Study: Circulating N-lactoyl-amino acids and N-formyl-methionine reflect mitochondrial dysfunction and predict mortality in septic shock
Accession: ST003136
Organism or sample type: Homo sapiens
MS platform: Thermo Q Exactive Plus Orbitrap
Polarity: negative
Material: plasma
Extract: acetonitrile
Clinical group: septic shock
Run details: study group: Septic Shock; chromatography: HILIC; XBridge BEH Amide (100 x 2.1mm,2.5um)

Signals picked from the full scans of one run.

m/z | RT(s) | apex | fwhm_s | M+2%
237.150 | 87 | 8.7e5 | 5 | -
225.060 | 87 | 8.6e5 | 5 | -
144.045 | 87 | 7.8e5 | 5 | -
291.125 | 87 | 6.1e5 | 5 | -
299.259 | 87 | 5.8e5 | 5 | -
91.030 | 87 | 5.8e5 | 3 | -
298.093 | 87 | 4.5e5 | 3 | -
414.204 | 87 | 4.2e5 | 3 | -
384.157 | 87 | 4.0e5 | 3 | -
583.257 | 87 | 3.9e5 | 3 | -
220.887 | 87 | 3.0e5 | 6 | -
223.029 | 87 | 2.2e5 | 5 | -
557.458 | 87 | 1.8e5 | 6 | -
155.062 | 87 | 1.5e5 | 5 | -
123.045 | 87 | 1.5e5 | 6 | -
399.101 | 87 | 1.5e5 | 9 | -
136.040 | 87 | 1.4e5 | 24 | -
113.036 | 87 | 1.4e5 | 3 | -
313.120 | 87 | 1.1e5 | 5 | -
222.884 | 87 | 1.1e5 | 5 | -
384.074 | 87 | 9.5e4 | 5 | -
90.010 | 87 | 7.9e4 | 12 | -
246.951 | 88 | 9.1e5 | 7 | -
269.212 | 88 | 6.4e5 | 6 | -
295.228 | 88 | 6.3e5 | 5 | -
293.213 | 88 | 6.0e5 | 6 | -
185.155 | 88 | 5.2e5 | 5 | -
221.155 | 88 | 4.6e5 | 8 | -
419.208 | 88 | 4.6e5 | 5 | -
230.013 | 88 | 4.5e5 | 10 | -
178.087 | 88 | 4.4e5 | 5 | -
113.989 | 88 | 4.1e5 | 5 | -
267.197 | 88 | 3.7e5 | 6 | -
129.056 | 88 | 3.5e5 | 6 | -
194.015 | 88 | 3.3e5 | 5 | -
491.131 | 88 | 3.1e5 | 5 | -
240.088 | 88 | 3.0e5 | 6 | -
252.937 | 88 | 2.3e5 | 6 | -
373.187 | 88 | 1.6e5 | 7 | -
225.070 | 88 | 1.5e5 | 6 | -
102.020 | 88 | 1.4e5 | 6 | -
473.179 | 88 | 1.3e5 | 5 | -
108.022 | 88 | 1.3e5 | 6 | -
334.024 | 88 | 1.1e5 | 6 | -
94.030 | 88 | 7.7e4 | 6 | -
179.038 | 88 | 7.5e4 | 7 | -
271.228 | 90 | 6.3e5 | 8 | -
852.614 | 90 | 5.4e5 | 6 | 22
329.176 | 90 | 5.4e5 | 7 | -
173.987 | 90 | 4.9e5 | 7 | -
375.203 | 90 | 3.7e5 | 8 | -
126.897 | 90 | 3.4e5 | 6 | -
142.051 | 90 | 3.0e5 | 7 | -
892.607 | 90 | 2.9e5 | 6 | -
243.197 | 90 | 2.8e5 | 10 | -
382.006 | 90 | 2.6e5 | 7 | -
826.598 | 90 | 2.6e5 | 6 | -
102.064 | 90 | 2.4e5 | 25 | -
851.594 | 90 | 2.3e5 | 7 | -
149.133 | 90 | 2.3e5 | 6 | -
109.029 | 90 | 2.3e5 | 10 | -
126.921 | 90 | 2.1e5 | 6 | -
481.075 | 90 | 1.8e5 | 7 | -
894.621 | 90 | 1.7e5 | 6 | -
908.467 | 90 | 1.4e5 | 7 | -
126.891 | 90 | 1.3e5 | 6 | -
126.916 | 90 | 1.0e5 | 8 | -
223.109 | 90 | 9.4e4 | 6 | -
245.093 | 90 | 9.0e4 | 5 | -
404.208 | 91 | 8.7e5 | 6 | -
823.562 | 91 | 6.5e5 | 6 | -
126.951 | 91 | 5.3e5 | 9 | -
838.561 | 91 | 3.4e5 | 6 | -
93.401 | 91 | 2.4e5 | 5 | -
825.578 | 91 | 2.3e5 | 9 | -
361.202 | 91 | 2.0e5 | 7 | -
260.024 | 91 | 1.9e5 | 8 | -
407.208 | 91 | 1.8e5 | 6 | -
255.133 | 91 | 1.4e5 | 6 | -
316.065 | 91 | 1.3e5 | 5 | -
282.208 | 91 | 1.2e5 | 6 | -
265.181 | 91 | 9.9e4 | 6 | -
573.453 | 91 | 9.9e4 | 6 | -
414.083 | 91 | 5.6e4 | 5 | -
746.514 | 92 | 6.1e5 | 6 | -
137.024 | 92 | 5.5e5 | 7 | -
157.087 | 92 | 5.3e5 | 7 | -
445.333 | 92 | 5.2e5 | 6 | -
236.106 | 92 | 4.4e5 | 7 | -
238.921 | 92 | 3.8e5 | 7 | -
774.545 | 92 | 3.8e5 | 6 | -
772.529 | 92 | 3.7e5 | 5 | -
376.097 | 92 | 2.7e5 | 6 | -
827.596 | 92 | 2.6e5 | 8 | -
217.051 | 92 | 2.6e5 | 12 | -
593.479 | 92 | 2.5e5 | 8 | -
309.171 | 92 | 2.1e5 | 6 | -
595.495 | 92 | 2.0e5 | 5 | -
173.072 | 92 | 2.0e5 | 10 | -
431.317 | 92 | 1.8e5 | 13 | -
223.098 | 92 | 1.7e5 | 8 | -
219.114 | 92 | 1.7e5 | 6 | -
191.108 | 92 | 1.6e5 | 10 | -
220.147 | 92 | 1.6e5 | 5 | -
162.020 | 92 | 1.3e5 | 7 | -
473.364 | 92 | 1.3e5 | 8 | -
575.468 | 92 | 1.2e5 | 7 | -
339.117 | 92 | 1.2e5 | 6 | -
517.390 | 92 | 1.2e5 | 5 | -
287.223 | 92 | 1.1e5 | 12 | -
830.590 | 92 | 1.0e5 | 7 | -
591.464 | 92 | 8.9e4 | 6 | -
181.124 | 92 | 8.4e4 | 7 | -
803.562 | 92 | 7.9e4 | 7 | -
722.514 | 93 | 8.0e5 | 5 | -
750.544 | 93 | 6.9e5 | 5 | -
790.538 | 93 | 5.1e5 | 6 | -
814.561 | 93 | 4.0e5 | 6 | -
192.981 | 93 | 3.9e5 | 7 | -
284.223 | 93 | 3.8e5 | 6 | -
155.071 | 93 | 3.5e5 | 8 | -
90.734 | 93 | 3.5e5 | 6 | -
279.996 | 93 | 3.4e5 | 8 | -
365.095 | 93 | 2.8e5 | 12 | -
135.056 | 93 | 2.6e5 | 12 | -
342.024 | 93 | 2.4e5 | 6 | -
165.019 | 93 | 2.0e5 | 7 | -
90.845 | 93 | 1.7e5 | 6 | -
412.017 | 93 | 1.5e5 | 7 | -
147.118 | 93 | 1.2e5 | 7 | -
152.986 | 93 | 1.2e5 | 7 | -
90.958 | 93 | 1.2e5 | 6 | -
335.223 | 93 | 1.1e5 | 5 | -
122.025 | 93 | 8.5e4 | 77 | -
90.732 | 93 | 8.0e4 | 5 | -
439.115 | 93 | 6.2e4 | 7 | -
714.508 | 94 | 8.7e5 | 5 | -
742.540 | 94 | 7.7e5 | 5 | -
443.147 | 94 | 5.3e5 | 7 | -
790.563 | 94 | 4.9e5 | 8 | 24
429.301 | 94 | 4.8e5 | 6 | -
801.576 | 94 | 4.7e5 | 8 | -
397.141 | 94 | 4.5e5 | 9 | -
177.982 | 94 | 3.5e5 | 7 | -
408.239 | 94 | 3.4e5 | 6 | -
415.152 | 94 | 3.3e5 | 5 | -
225.125 | 94 | 3.2e5 | 6 | -
352.058 | 94 | 3.0e5 | 5 | -
195.033 | 94 | 2.6e5 | 6 | -
295.808 | 94 | 2.5e5 | 56 | -
231.030 | 94 | 2.5e5 | 8 | -
493.146 | 94 | 2.4e5 | 7 | -
239.033 | 94 | 2.2e5 | 6 | -
605.406 | 94 | 2.1e5 | 5 | -
280.612 | 94 | 2.0e5 | 5 | -
79.957 | 94 | 1.8e5 | 7 | -
397.179 | 94 | 1.7e5 | 7 | -
804.576 | 94 | 1.5e5 | 8 | -
333.208 | 94 | 1.4e5 | 6 | -
310.006 | 94 | 1.4e5 | 8 | -
216.034 | 94 | 1.3e5 | 14 | -
141.067 | 94 | 9.3e4 | 5 | -
218.997 | 94 | 7.0e4 | 6 | -
311.046 | 95 | 9.7e5 | 6 | -
82.954 | 95 | 6.9e5 | 6 | -
232.119 | 95 | 6.6e5 | 6 | -
194.046 | 95 | 6.5e5 | 6 | -
155.108 | 95 | 4.1e5 | 7 | -
167.035 | 95 | 4.1e5 | 5 | -
387.185 | 95 | 4.1e5 | 5 | -
156.067 | 95 | 3.0e5 | 5 | -
441.131 | 95 | 2.9e5 | 10 | -
146.082 | 95 | 2.5e5 | 5 | -
233.057 | 95 | 2.3e5 | 9 | -
227.997 | 95 | 2.3e5 | 9 | -
84.951 | 95 | 2.2e5 | 6 | -
373.169 | 95 | 1.5e5 | 7 | -
96.960 | 95 | 1.4e5 | 13 | -
401.164 | 95 | 1.1e5 | 9 | -
199.018 | 95 | 1.1e5 | 6 | -
123.009 | 95 | 8.6e4 | 6 | -
177.092 | 95 | 7.2e4 | 5 | -
185.118 | 97 | 9.1e5 | 6 | -
509.289 | 97 | 7.5e5 | 4 | -
375.182 | 97 | 7.1e5 | 5 | -
163.040 | 97 | 6.8e5 | 5 | -
673.257 | 97 | 6.5e5 | 6 | -
211.134 | 97 | 5.9e5 | 5 | -
221.082 | 97 | 5.9e5 | 7 | -
431.211 | 97 | 5.6e5 | 6 | -
453.177 | 97 | 5.0e5 | 5 | -
101.025 | 97 | 5.0e5 | 8 | -
253.145 | 97 | 4.6e5 | 5 | -
399.148 | 97 | 4.4e5 | 5 | -
429.195 | 97 | 4.1e5 | 6 | -
423.120 | 97 | 3.9e5 | 5 | -
455.110 | 97 | 3.5e5 | 5 | -
134.895 | 97 | 3.3e5 | 5 | -
148.040 | 97 | 3.2e5 | 6 | -
312.045 | 97 | 3.2e5 | 5 | -
